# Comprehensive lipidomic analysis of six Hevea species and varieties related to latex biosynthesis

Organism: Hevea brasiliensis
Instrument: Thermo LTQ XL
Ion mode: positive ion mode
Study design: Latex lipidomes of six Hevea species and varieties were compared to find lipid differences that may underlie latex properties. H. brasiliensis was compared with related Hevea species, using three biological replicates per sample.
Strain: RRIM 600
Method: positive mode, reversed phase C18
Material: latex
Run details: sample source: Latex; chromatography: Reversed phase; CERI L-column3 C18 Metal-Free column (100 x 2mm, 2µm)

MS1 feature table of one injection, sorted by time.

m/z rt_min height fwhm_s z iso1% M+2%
562.6 14.21 1.9e3 14 - - -
489.2 14.23 2.3e3 23 - - -
341.1 14.31 5.3e3 18 - - -
745.3 14.31 3.6e3 39 - - -
1012.6 14.43 2.1e3 14 - - -
640.5 14.48 6.4e3 11 - - -
413.3 14.48 2.4e3 18 - - -
503.1 14.49 5.8e3 181 - - -
487.3 14.50 2.7e3 22 - - -
203.1 14.50 2.2e3 12 - - -
299.1 14.52 5.5e3 56 - - -
1146.6 14.52 3.3e3 44 - - -
1106.6 14.52 3.2e3 48 - - -
872.7 14.52 2.3e3 9 - - -
1303.2 14.52 1.9e3 12 - - -
432.3 14.52 1.7e3 9 - - -
359.9 14.56 3.4e3 11 - - -
327.2 14.59 5.7e3 11 - - -
219.2 14.67 2.8e3 13 - - -
612.5 14.68 3.7e3 8 - - -
441.3 14.68 3.0e3 34 - - -
341.1 14.71 5.7e3 15 - - -
554.5 14.72 4.6e3 21 - - -
532.4 14.72 3.3e3 10 - - -
223.1 14.85 5.8e3 48 - - -
677.4 14.85 5.4e3 18 - - -
249.1 14.91 2.0e3 15 - - -
231.1 14.98 2.7e3 52 - - -
315.3 15.03 3.5e3 56 - - -
639.2 15.03 2.7e3 39 - - -
429.1 15.08 6.6e3 146 - - -
313.3 15.10 3.9e3 53 - - -
745.3 15.13 3.1e3 38 - - -
205.5 15.13 1.4e3 17 - - -
203.1 15.14 2.4e3 27 - - -
225.0 15.21 2.7e3 55 - - -
837.6 15.24 4.6e3 9 - - -
430.1 15.24 2.0e3 20 - - -
509.3 15.29 2.3e3 17 - - -
801.6 15.36 5.8e3 18 1 59 -
359.0 15.43 5.4e3 90 - - -
888.5 15.56 6.2e3 14 - - -
313.3 15.56 3.5e3 35 - - -
647.4 15.59 5.7e3 13 - - -
710.5 15.59 5.3e3 9 - - -
871.5 15.59 5.1e3 13 1 79 -
519.2 15.63 5.1e3 35 - - -
349.2 15.63 3.1e3 47 - - -
281.1 15.66 4.8e3 139 - - -
596.2 15.71 3.1e3 25 - - -
341.1 15.76 5.2e3 11 - - -
532.4 15.76 3.9e3 52 - - -
283.3 15.76 2.6e3 18 - - -
698.2 15.82 5.3e3 71 - - -
401.1 15.82 4.8e3 46 - - -
545.4 15.82 4.2e3 12 - - -
883.3 15.82 3.1e3 69 - - -
223.1 15.94 5.6e3 64 - - -
807.2 15.97 3.9e3 92 - - -
812.7 15.97 3.2e3 10 - - -
231.2 15.97 1.9e3 18 - - -
597.5 15.99 2.8e3 24 - - -
990.7 15.99 2.5e3 5 - - -
372.1 16.00 2.3e3 17 - - -
744.6 16.02 2.5e3 14 - - -
297.1 16.05 3.3e3 9 - - -
249.1 16.05 3.0e3 18 - - -
445.1 16.10 6.1e3 47 - - -
639.2 16.10 3.4e3 45 - - -
373.1 16.10 2.4e3 14 - - -
359.0 16.15 5.7e3 17 - - -
883.3 16.15 3.9e3 35 - - -
519.2 16.18 3.9e3 23 - - -
1303.2 16.18 2.2e3 11 - - -
767.3 16.19 1.9e3 16 - - -
858.5 16.23 5.3e3 8 - - -
687.2 16.23 4.2e3 43 - - -
331.2 16.23 3.6e3 69 - - -
887.5 16.23 3.4e3 9 - - -
707.4 16.26 5.3e3 10 - - -
427.2 16.26 3.3e3 13 - - -
487.3 16.26 2.3e3 12 - - -
919.6 16.27 4.3e3 17 1 61 -
341.1 16.28 5.7e3 8 - - -
886.5 16.28 5.3e3 14 - - -
223.1 16.28 5.1e3 144 - - -
841.4 16.28 4.6e3 10 1 66 -
752.6 16.28 2.2e3 4 - - -
573.3 16.30 3.0e3 9 - - -
859.5 16.30 2.6e3 9 - - -
696.5 16.31 6.0e3 14 - - -
534.5 16.31 2.9e3 14 - - -
427.2 16.31 2.8e3 19 - - -
372.1 16.31 2.1e3 5 - - -
708.4 16.32 3.5e3 14 - - -
281.1 16.35 4.1e3 63 - - -
1260.5 16.35 2.6e3 26 - - -
357.1 16.42 1.9e3 7 - - -
810.6 16.43 5.3e3 17 - - -
1146.6 16.43 2.9e3 111 - - -
